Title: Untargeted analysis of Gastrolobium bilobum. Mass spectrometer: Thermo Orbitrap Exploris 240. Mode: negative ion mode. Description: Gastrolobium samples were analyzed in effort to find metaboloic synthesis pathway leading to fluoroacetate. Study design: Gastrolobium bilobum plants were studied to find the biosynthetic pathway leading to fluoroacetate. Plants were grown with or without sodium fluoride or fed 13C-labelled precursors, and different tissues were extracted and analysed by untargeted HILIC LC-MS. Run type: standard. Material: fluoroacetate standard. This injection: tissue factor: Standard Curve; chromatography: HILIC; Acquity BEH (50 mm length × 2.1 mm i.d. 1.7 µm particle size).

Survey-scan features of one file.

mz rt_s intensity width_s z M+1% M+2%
174.8650 102 3.3e4 1 - - -
184.9927 102 2.6e4 3 - - -
211.9309 102 1.3e5 4 1 24 -
166.8332 102 6.8e4 2 - - -
122.9755 102 3.4e4 1 - - -
118.9926 103 2.4e5 19 - - -
174.8288 103 2.2e5 4 - - -
248.9218 103 1.6e5 1 - - -
188.9417 103 1.2e5 1 - - -
257.8192 103 1.2e5 4 - - -
82.9719 103 1.1e5 6 - - -
287.9116 103 1.1e5 6 - - -
158.8467 103 1.0e5 1 - - -
212.9792 103 1.0e5 21 - - -
96.9697 103 8.0e4 3 - - -
249.9422 103 5.4e4 1 - - -
228.9867 103 4.5e4 3 - - -
143.9521 103 4.0e4 2 - - -
237.8713 103 4.0e4 6 - - -
160.0377 103 3.7e4 2 - - -
506.1468 103 3.3e4 1 - - -
218.9862 103 2.9e4 1 - - -
147.0187 103 2.7e4 2 - - -
233.9296 103 2.4e5 2 - - -
221.9029 103 1.9e5 2 - - -
189.8580 103 1.6e5 4 - - -
478.1287 103 1.3e5 1 - - -
514.1785 103 1.2e5 1 - - -
463.1819 103 1.0e5 1 - - -
492.1959 103 8.7e4 1 - - -
185.9474 103 7.2e4 1 - - -
223.9001 103 6.5e4 1 - - -
212.9649 103 5.9e4 3 - - -
316.9092 103 5.6e4 4 - - -
189.9403 103 4.4e4 1 - - -
145.0506 103 4.0e4 4 - - -
153.8686 103 3.9e4 4 - - -
187.8610 103 2.2e5 4 - - -
462.1647 103 7.5e4 1 - - -
186.9342 103 7.4e4 1 - - -
504.1497 103 7.4e4 1 - - -
227.0595 103 6.4e4 3 - - -
63.9926 103 5.7e4 10 - - -
203.9367 103 5.6e4 4 - - -
290.9048 103 5.6e4 8 - - -
157.9314 103 5.4e4 2 - - -
234.8721 103 3.6e4 1 - - -
239.0665 103 2.1e5 1 - - -
170.8708 103 2.0e5 13 - - -
344.9791 103 1.1e5 8 - - -
266.0855 103 8.1e4 1 - - -
241.0636 103 7.1e4 1 - - -
240.8709 103 6.4e4 9 - - -
262.9760 103 5.5e4 8 - - -
175.9419 103 4.7e4 2 - - -
229.0010 103 4.6e4 1 - - -
546.1155 103 3.1e4 1 - - -
214.9232 103 2.9e4 1 - - -
249.0955 103 1.1e5 1 - - -
318.9798 103 9.7e4 16 - - -
163.9857 103 4.8e4 14 - - -
128.8781 103 4.3e4 3 - - -
346.8788 103 4.0e4 2 - - -
203.0737 103 3.1e4 1 - - -
120.0316 103 2.1e5 1 - - -
298.8875 103 5.0e4 4 - - -
239.9030 103 4.2e4 1 - - -
294.9821 103 3.7e4 5 - - -
201.9062 103 3.5e4 3 - - -
79.0176 103 3.1e4 2 - - -
364.9284 103 2.6e4 1 - - -
289.9082 103 5.4e4 5 - - -
374.8329 103 5.2e4 2 - - -
137.0244 103 3.4e4 2 - - -
306.8454 103 3.0e4 1 - - -
250.9816 104 1.9e5 9 - - -
172.8678 104 1.5e5 7 - - -
315.9271 104 4.3e4 4 - - -
236.8305 104 3.4e4 3 - - -
325.1844 104 2.7e4 3 - - -
104.9538 104 1.4e5 8 - - -
311.1688 104 4.3e4 5 - - -
286.9509 104 2.5e5 14 - - -
237.9494 104 1.7e5 9 - - -
87.0087 104 8.7e4 25 - - -
239.9453 104 4.7e4 6 - - -
254.9056 104 6.0e4 3 - - -
366.8866 104 4.7e4 1 - - -
328.9589 104 3.9e4 4 - - -
187.0975 104 3.4e4 6 - - -
68.9957 104 1.5e5 18 - - -
296.8904 104 5.8e4 8 - - -
176.9494 104 5.1e4 4 - - -
228.9029 104 4.6e4 4 - - -
318.8716 104 3.5e4 1 - - -
203.0744 104 3.3e4 3 - - -
157.9313 104 3.1e4 1 - - -
290.9424 104 2.8e4 2 - - -
316.8746 104 1.2e5 11 - - -
170.9443 104 7.5e4 5 - - -
342.8772 104 6.6e4 6 - - -
262.8541 104 3.6e4 5 - - -
172.9414 104 3.4e4 4 - - -
478.8522 104 3.3e4 1 - - -
262.9897 104 3.0e4 1 - - -
207.9187 105 4.1e4 5 - - -
162.9780 105 3.4e4 3 - - -
142.9290 105 3.2e4 1 - - -
385.8669 105 2.3e4 1 - - -
375.8782 105 2.5e4 1 - - -
192.9285 105 2.3e4 1 - - -
335.8911 105 8.2e4 13 - - -
296.9815 105 5.5e4 17 - - -
112.9805 105 4.2e4 2 - - -
386.8422 105 3.4e4 2 - - -
323.9092 105 3.1e4 2 - - -
174.9558 105 9.5e4 2 - - -
256.9204 105 2.9e4 2 - - -
386.8592 105 4.6e4 11 - - -
348.8957 105 2.9e4 2 - - -
239.9033 105 2.8e4 1 - - -
392.8778 105 2.5e4 1 - - -
275.9062 105 2.3e4 1 - - -
299.9192 106 1.9e5 15 - - -
227.0535 106 4.8e4 3 - - -
229.0013 106 3.7e4 2 - - -
400.8359 106 3.6e4 8 - - -
159.8694 106 3.0e4 3 - - -
421.8836 106 2.6e4 2 - - -
229.8743 106 2.5e4 2 - - -
390.8807 106 5.2e4 9 - - -
184.9160 106 4.5e4 10 - - -
234.8722 106 3.1e4 3 - - -
68.0142 106 2.9e4 2 - - -
142.9818 106 1.5e5 15 - - -
196.9943 106 6.9e4 6 - - -
160.0377 106 4.1e4 6 - - -
122.9756 106 3.0e4 1 - - -
444.9727 106 3.3e4 1 - - -
84.9907 106 3.2e4 2 - - -
148.9702 106 3.2e4 2 - - -
227.0589 107 5.6e4 2 - - -
452.8496 107 4.9e4 10 - - -
364.8766 107 3.1e4 1 - - -
296.9408 107 9.1e4 7 - - -
174.0020 107 4.7e4 6 - - -
403.8783 107 3.6e4 7 - - -
472.8338 107 5.4e4 6 - - -
328.9978 107 4.1e4 3 - - -
443.8654 107 3.8e4 4 - - -
117.0193 107 3.6e4 4 - - -
154.9474 107 8.5e4 9 - - -
322.8931 107 6.6e4 6 - - -
82.0285 107 2.6e4 1 - - -
364.9281 107 3.4e4 2 - - -
236.8308 107 3.2e4 2 - - -
220.9596 107 1.2e5 9 - - -
200.9529 107 7.6e4 7 - - -
168.9894 107 6.5e4 11 - - -
308.9329 107 4.3e4 8 - - -
196.9469 107 3.7e4 6 - - -
238.9317 108 2.2e5 11 - - -
181.9766 108 2.8e4 1 - - -
210.9835 108 2.8e4 1 - - -
194.9886 108 6.1e4 9 - - -
229.0012 108 3.7e4 1 - - -
476.8449 108 3.1e4 3 - - -
280.9834 108 2.6e4 2 - - -
280.9262 108 2.4e4 1 - - -
174.9541 108 1.5e5 9 - - -
353.8961 108 3.3e4 4 - - -
166.9937 108 3.0e4 4 - - -
203.0882 108 2.9e4 1 - - -
234.9210 108 7.1e4 3 - - -
240.9288 108 8.1e4 11 - - -
142.8967 108 2.5e4 2 - - -
188.9331 108 5.5e4 10 - - -
247.9600 108 9.4e4 9 - - -
240.9454 108 6.9e4 8 - - -
285.9085 108 5.4e4 9 - - -
460.8828 108 3.6e4 1 - - -
306.9192 109 2.2e5 11 - - -
378.9182 109 6.3e4 6 - - -
300.9119 109 5.7e4 7 - - -
101.9809 109 5.2e4 6 - - -
327.9061 109 3.8e4 8 - - -
546.8400 109 2.9e4 2 - - -
239.9032 109 3.1e4 3 - - -
168.9810 109 3.1e4 2 - - -
63.9926 109 2.6e4 2 - - -
118.0159 109 2.4e4 2 - - -
310.9021 109 7.3e4 7 - - -
242.9998 109 5.2e4 8 - - -
376.9201 109 4.3e4 9 - - -
294.9822 109 2.7e4 2 - - -
147.0187 109 2.6e4 1 - - -
444.9728 109 2.3e4 1 - - -
173.9575 109 1.1e5 8 - - -
308.9161 109 8.3e4 7 - - -
112.9805 109 4.5e4 3 - - -
98.9719 109 2.2e5 12 - - -
242.9435 109 8.1e4 10 - - -
229.0016 109 3.6e4 2 - - -
181.9765 109 3.1e4 2 - - -
134.0346 109 2.8e4 2 - - -
122.9756 109 2.4e4 2 - - -
278.9304 109 1.5e5 7 - - -
392.8953 109 4.7e4 8 - - -
444.8907 109 3.1e4 1 - - -
279.9297 109 2.6e4 1 - - -
87.0087 110 8.2e4 6 - - -
444.9078 110 3.8e4 3 - - -
96.0203 110 3.4e4 6 - - -
328.9044 110 3.1e4 7 - - -
210.9835 110 3.0e4 4 - - -
234.8322 110 7.7e4 12 - - -
262.9760 110 4.7e4 8 - - -
230.7663 110 4.7e4 8 - - -
196.9468 110 3.2e4 1 - - -
90.9878 110 2.7e4 2 - - -
252.9785 110 2.4e4 2 - - -
280.9266 110 2.3e4 1 - - -
384.8621 110 1.2e5 11 - - -
318.8717 110 5.0e4 6 - - -
220.9665 110 3.2e4 4 - - -
145.9771 110 2.8e4 1 - - -
386.8421 110 2.5e4 2 - - -
238.8701 110 3.8e4 11 - - -
228.9028 110 2.9e4 1 - - -
184.9929 110 2.6e4 1 - - -
375.8779 110 4.0e4 7 - - -
520.8373 110 2.8e4 5 - - -
101.9338 110 2.4e4 1 - - -
219.9628 110 9.5e4 8 - - -
265.9506 110 6.4e4 9 - - -
311.1688 110 2.7e4 1 - - -
250.9648 110 4.3e4 7 - - -
333.9382 111 7.9e4 8 - - -
159.8693 111 4.1e4 9 - - -
288.9538 111 3.9e4 2 - - -
540.8214 111 3.1e4 3 - - -
100.9049 111 2.8e4 1 - - -
256.9206 111 2.6e4 2 - - -
401.9260 111 6.7e4 4 - - -
396.8927 111 4.2e4 3 - - -
157.0118 111 4.6e4 1 - - -
458.8682 111 4.6e4 9 - - -
172.9414 111 3.5e4 1 - - -
236.7588 111 2.5e4 1 - - -
182.9780 111 2.6e4 1 - - -
446.9058 111 4.6e4 8 - - -
443.8653 111 4.0e4 5 - - -
374.9066 111 1.3e5 10 - - -
244.9854 111 9.9e4 13 - - -
254.9264 111 4.2e4 5 - - -
254.9058 111 4.1e4 2 - - -
442.8940 112 9.2e4 9 - - -
232.7638 112 8.5e4 7 - - -
123.9021 112 7.8e4 9 - - -
322.9139 112 4.5e4 8 - - -
294.9822 112 3.8e4 2 - - -
177.9031 112 3.3e4 3 - - -
134.0347 112 3.1e4 3 - - -
371.9013 112 3.9e4 3 - - -
484.8705 112 2.5e4 3 - - -
310.9310 112 7.6e4 8 - - -
236.8305 112 3.2e4 11 - - -
411.8813 112 2.7e4 3 - - -
164.9571 112 4.5e4 10 - - -
134.0473 112 5.2e4 5 - - -
396.8928 112 3.9e4 3 - - -
146.9386 112 2.1e5 17 - - -
112.9992 112 8.0e4 9 - - -
478.8518 112 6.2e4 4 - - -
178.8152 112 6.0e4 4 - - -
317.1118 112 4.3e4 11 - - -
239.9028 112 3.2e4 1 - - -
101.9809 112 2.9e4 1 - - -
353.8957 112 2.7e4 1 - - -
308.9329 112 2.4e4 1 - - -
234.7615 113 6.6e4 5 - - -
112.9910 113 4.4e4 1 - - -
166.9938 113 3.2e4 2 - - -
256.9205 113 3.0e4 2 - - -
264.9344 113 2.0e5 10 - - -
100.9048 113 4.3e4 2 - - -
546.8396 113 3.4e4 4 - - -
410.8646 113 1.0e5 8 - - -
84.9907 113 5.0e4 3 - - -
212.9893 113 2.7e4 1 - - -
234.8722 113 2.4e4 1 - - -
367.9065 113 1.1e5 11 - - -
235.9261 113 1.1e5 10 - - -
162.9780 113 3.5e4 7 - - -
121.0394 113 2.6e4 1 - - -
138.8602 113 9.7e4 9 - - -
510.8812 113 6.5e4 4 - - -
204.0854 113 6.5e4 1 - - -
288.9534 113 3.5e4 3 - - -
227.0555 113 5.6e4 12 - - -
324.9079 113 4.4e4 10 - - -
416.8830 113 3.7e4 3 - - -
184.9928 113 2.4e4 1 - - -
462.8783 113 2.2e5 7 - - -
348.8960 113 3.0e4 2 - - -
395.8935 114 7.6e4 2 - - -
356.9405 114 5.1e4 5 - - -
117.0195 114 4.2e4 6 - - -
176.8173 114 3.8e4 2 - - -
376.9039 114 5.2e4 4 - - -
424.9278 114 4.5e4 5 - - -
469.9141 114 3.8e4 2 - - -
390.9018 114 3.5e4 1 - - -
66.0098 114 9.7e4 3 - - -
80.0016 114 4.9e4 2 - - -
490.8996 114 4.7e4 5 - - -
96.0203 114 4.4e4 3 - - -
100.9050 114 3.8e4 3 - - -
444.8912 114 3.7e4 3 - - -
116.0254 114 3.5e4 1 - - -
512.8777 114 2.5e4 2 - - -
155.8742 114 1.9e5 12 - - -
530.8657 114 1.4e5 5 - - -
598.8530 114 6.9e4 3 - - -
386.9398 114 6.1e4 2 - - -
558.8869 114 5.4e4 2 - - -
578.8685 114 5.3e4 2 - - -
125.9000 114 3.7e4 10 - - -
230.9698 114 6.2e4 2 - - -
666.8404 114 3.9e4 2 - - -
147.0187 114 3.5e4 6 - - -
649.8661 114 2.6e4 1 - - -
468.8966 114 2.0e5 4 - - -
112.0152 114 4.0e4 8 - - -
75.0087 115 1.7e5 32 - - -
536.8840 115 1.5e5 2 - - -
68.0016 115 1.1e5 2 - - -
224.8035 115 9.8e4 10 - - -
146.0346 115 7.0e4 1 - - -
221.8005 115 3.6e4 4 - - -
606.8725 115 3.0e4 1 - - -
604.8716 115 8.6e4 2 - - -
226.8012 115 7.2e4 8 - - -
144.8945 115 2.9e4 2 - - -
698.8658 115 7.7e4 2 2 58 -
641.8794 115 5.1e4 2 - - -
651.8700 115 4.2e4 2 - - -
709.8672 115 3.7e4 2 - - -
646.8563 115 2.9e4 2 - - -
249.9639 115 1.2e5 7 - - -
664.8720 115 8.1e4 1 - - -
834.8396 115 6.4e4 1 - - -
672.8588 115 5.7e4 2 - - -
223.7983 115 4.1e4 6 - - -
57.8793 115 3.5e4 3 - - -
800.8473 115 6.0e4 2 - - -
766.8528 115 5.8e4 2 2 90 -
50.3251 115 5.7e4 4 - - -
187.0976 115 4.0e4 6 - - -
607.8855 115 3.6e4 1 - - -
128.0353 115 3.5e4 3 - - -
695.8562 115 4.8e4 1 - - -
630.8789 115 4.5e4 1 - - -
719.8581 115 4.2e4 2 - - -
729.8503 115 3.7e4 3 - - -
792.8595 115 2.3e5 1 - - -
622.8913 115 1.6e5 2 - - -
623.3930 115 4.4e4 1 - - -
72.9879 115 2.4e4 1 - - -
453.9261 116 1.4e5 3 1 41 -
385.9387 116 1.2e5 4 - - -
691.3806 116 9.5e4 2 2 53 -
87.0087 116 7.7e4 2 - - -
759.3684 116 7.1e4 1 - - -
732.8590 116 7.0e4 2 2 57 -
868.8337 116 2.8e4 1 - - -
826.8531 116 1.9e5 1 1 13 -
827.3545 116 5.9e4 1 - - -
818.8669 116 3.9e4 1 - - -
861.3489 116 3.3e4 2 - - -
685.8636 116 3.0e4 1 - - -
65.4336 116 2.5e4 1 - - -
860.8471 116 1.3e5 2 - - -
793.3617 116 8.2e4 2 - - -
894.8411 116 7.9e4 2 - - -
682.8919 116 7.0e4 2 - - -
763.8441 116 3.5e4 2 - - -
112.0152 116 3.2e4 2 - - -
97.0119 116 7.6e4 2 - - -
657.3872 116 6.8e4 2 2 110 -
750.8794 116 5.4e4 1 - - -
121.0394 116 3.7e4 2 - - -
725.3744 116 8.5e4 1 2 63 -
716.8858 116 6.5e4 2 - - -
79.0176 116 3.9e4 3 - - -
572.9239 116 7.1e4 2 - - -
648.8988 116 5.5e4 2 - - -
784.8739 116 4.9e4 1 - - -
640.9114 116 4.1e4 1 - - -
368.9616 117 8.6e4 2 - - -
